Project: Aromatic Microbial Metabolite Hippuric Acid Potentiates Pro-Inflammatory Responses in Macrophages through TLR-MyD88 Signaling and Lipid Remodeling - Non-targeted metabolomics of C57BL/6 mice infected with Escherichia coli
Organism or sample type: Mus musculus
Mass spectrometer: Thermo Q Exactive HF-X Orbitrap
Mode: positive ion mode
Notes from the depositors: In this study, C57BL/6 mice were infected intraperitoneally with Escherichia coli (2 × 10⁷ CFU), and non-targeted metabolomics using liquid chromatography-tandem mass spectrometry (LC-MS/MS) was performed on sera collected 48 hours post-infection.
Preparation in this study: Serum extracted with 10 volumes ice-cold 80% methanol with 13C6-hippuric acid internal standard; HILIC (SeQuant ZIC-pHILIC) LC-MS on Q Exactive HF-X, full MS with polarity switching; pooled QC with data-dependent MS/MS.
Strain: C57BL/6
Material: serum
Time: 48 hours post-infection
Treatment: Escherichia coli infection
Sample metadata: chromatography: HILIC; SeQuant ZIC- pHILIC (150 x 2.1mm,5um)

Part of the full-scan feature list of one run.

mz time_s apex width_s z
134.0355 397 1.1e6 19 -
135.0279 397 9.9e5 19 -
144.0659 397 6.0e5 15 -
212.0701 397 4.3e5 25 -
106.0490 397 3.1e5 18 -
102.0553 398 1.7e6 20 -
212.0900 398 1.5e6 20 -
218.1141 398 6.3e5 25 -
156.0683 398 5.1e5 8 -
174.1242 398 4.8e5 16 -
133.0344 398 4.7e5 9 -
61.0110 398 4.4e5 11 -
137.0813 398 3.7e5 7 -
60.0569 398 2.7e5 17 -
318.1917 399 1.1e6 10 -
361.1466 399 8.7e5 18 1
659.3372 399 6.7e5 7 -
56.0499 399 5.3e5 14 -
150.0529 399 3.2e5 9 -
388.1906 399 2.8e5 14 -
155.0692 400 3.0e6 18 -
130.0615 400 1.6e6 10 -
286.1151 400 1.5e6 17 1
224.1134 400 1.3e6 18 -
87.0266 400 7.6e5 19 -
173.0813 400 5.0e5 7 -
201.0875 400 4.9e5 19 -
168.0693 400 4.5e5 72 -
162.1129 400 3.7e5 26 -
371.1490 400 3.7e5 16 -
212.1074 400 3.3e5 16 -
326.1100 400 3.3e5 23 -
315.1589 401 1.3e6 46 -
151.0583 401 1.2e6 18 -
276.1964 401 7.3e5 126 -
107.0658 401 6.3e5 16 -
151.0558 401 5.9e5 19 -
155.0755 401 4.7e5 17 -
157.0720 401 4.3e5 18 -
573.3157 401 3.7e5 10 -
325.1611 401 3.4e5 21 -
140.0447 401 3.2e5 17 -
159.0769 401 3.2e5 35 -
342.2029 401 3.0e5 16 -
144.0660 402 6.6e5 42 -
61.0110 402 3.9e5 8 -
147.0557 402 3.4e5 42 -
91.0400 402 3.3e5 17 -
109.0637 403 2.8e6 18 -
59.0607 403 2.4e6 9 -
157.0612 403 9.5e5 30 -
240.1429 403 9.2e5 70 -
136.0431 403 8.1e5 25 -
222.1259 403 6.9e5 21 -
114.0917 405 4.3e6 12 -
204.0873 405 2.8e6 41 -
316.1761 405 1.5e6 9 1
367.1606 405 2.8e5 17 -
139.1195 407 4.2e6 7 -
222.0978 407 1.5e6 39 -
423.1836 407 5.1e5 36 -
111.0556 407 4.5e5 64 -
244.1185 407 3.8e5 65 -
244.0798 407 3.2e5 16 -
119.0165 408 1.6e6 23 -
186.0767 408 1.1e6 42 -
95.0607 408 3.3e5 43 -
158.0817 408 2.9e5 65 -
167.0708 408 2.8e5 8 -
119.0858 409 2.7e5 7 -
206.1011 410 6.8e6 5 -
138.0490 410 5.0e6 9 -
88.0760 410 3.7e6 6 -
122.0816 410 3.5e6 36 -
139.0506 410 2.7e6 17 -
201.0528 410 1.0e6 15 -
496.3408 410 9.0e5 5 -
514.2994 410 3.6e5 11 2
148.0972 411 5.8e5 12 -
245.1615 412 2.9e5 16 -
146.0605 414 6.8e6 6 -
239.1395 414 5.4e6 126 -
487.1793 414 3.9e6 9 1
58.0655 414 1.6e6 10 -
266.0753 414 6.8e5 14 -
113.0479 414 3.3e5 16 -
310.1545 414 2.9e5 15 -
149.0238 415 6.6e6 17 -
114.0917 415 4.6e6 19 -
455.1815 415 2.0e6 11 1
496.3407 415 2.0e6 4 -
348.0672 415 6.1e5 12 -
448.1836 415 5.5e5 10 -
524.3722 415 5.0e5 14 -
245.0904 415 3.6e5 11 -
125.1077 415 3.4e5 33 -
61.0224 415 3.2e5 15 -
104.0772 415 3.0e5 17 -
220.1185 415 2.9e5 18 -
141.1139 416 5.8e6 17 -
104.0728 416 1.9e6 12 1
98.9845 416 6.8e5 21 -
426.1879 416 4.9e5 13 -
104.0619 416 4.0e5 7 -
104.0645 416 3.5e5 9 -
104.0749 416 3.2e5 11 -
400.2450 416 2.9e5 29 -
105.0743 417 6.8e6 3 -
159.0921 417 5.2e6 8 1
126.0553 417 5.4e5 20 -
205.1206 417 4.8e5 8 -
205.0730 417 3.2e5 11 -
204.1348 418 3.1e6 18 1
416.1857 418 2.1e6 15 1
205.0915 418 1.5e6 11 -
143.0733 418 8.4e5 9 -
205.0897 418 5.5e5 7 -
188.0635 418 5.0e5 15 -
212.1199 418 4.7e5 25 -
155.0454 418 4.3e5 10 -
232.1185 418 3.9e5 11 -
280.2640 418 2.7e5 62 -
261.1450 419 5.8e6 8 1
115.0506 419 3.4e6 6 -
207.1042 419 1.1e6 8 -
119.0689 419 6.0e5 13 -
115.0544 419 5.5e5 6 -
158.0453 419 3.6e5 10 -
205.0932 420 1.7e6 13 -
205.1034 420 1.6e6 17 -
175.0719 420 1.2e6 12 -
267.0593 420 7.7e5 12 -
209.0561 420 7.6e5 15 -
308.1611 420 7.6e5 21 -
199.1699 420 5.9e5 84 -
142.0656 420 5.8e5 15 -
117.0576 420 5.3e5 9 -
96.0447 420 2.8e5 22 -
188.0567 420 2.7e5 6 -
245.0774 421 2.6e6 15 1
91.0545 421 1.8e6 74 -
189.0682 421 5.5e5 16 -
216.1235 421 4.1e5 9 -
149.0238 423 6.7e6 13 -
159.0921 423 5.9e6 10 -
144.0812 423 5.6e6 16 1
132.0812 423 4.3e6 16 1
170.0605 423 2.4e6 16 1
51.2737 423 1.9e6 18 -
51.2741 423 1.5e6 18 -
304.1760 423 1.3e6 9 1
130.0655 423 1.1e6 11 -
181.0864 423 6.6e5 8 -
160.0762 423 5.9e5 17 -
431.1697 423 5.2e5 13 -
155.0455 423 4.1e5 8 -
174.1606 423 3.7e5 17 -
283.0750 423 3.0e5 16 -
105.0338 423 2.8e5 65 -
209.1905 423 2.7e5 38 -
155.0108 424 1.7e6 20 -
206.0952 424 1.5e6 15 1
143.0734 424 6.9e5 7 -
194.0488 424 6.3e5 17 -
332.1709 424 5.4e5 9 -
172.0374 424 4.8e5 22 -
243.0536 425 9.3e5 17 -
266.1031 425 4.4e5 7 -
235.0931 425 3.9e5 10 -
114.0666 426 3.5e6 4 -
166.0867 426 3.3e6 4 -
59.0607 426 3.0e6 43 -
205.1267 426 2.2e6 6 -
202.1808 426 2.0e6 7 -
120.0812 426 1.3e6 7 -
220.1185 426 1.2e6 6 -
176.1287 426 1.1e6 16 -
249.0616 426 1.0e6 12 -
218.1392 426 1.0e6 10 -
58.0655 426 8.9e5 6 -
177.0875 426 3.9e5 7 -
90.0553 427 4.0e6 7 -
88.0760 427 3.9e6 36 1
148.0972 427 3.4e6 15 1
152.0571 427 8.1e5 12 -
64.0161 427 3.2e5 38 -
103.0506 427 2.7e5 10 -
578.3288 428 6.5e5 16 -
322.1768 428 3.4e5 10 -
212.0776 428 2.6e5 25 -
150.0588 429 5.5e6 12 -
151.0969 429 4.1e6 27 -
116.0710 429 2.8e6 3 -
111.1172 429 4.9e5 144 -
212.1061 429 3.2e5 22 -
496.3408 430 3.1e6 6 -
53.0231 430 2.0e6 119 -
212.0903 430 1.7e6 16 -
127.0506 430 1.5e6 9 -
143.0819 430 1.3e6 12 -
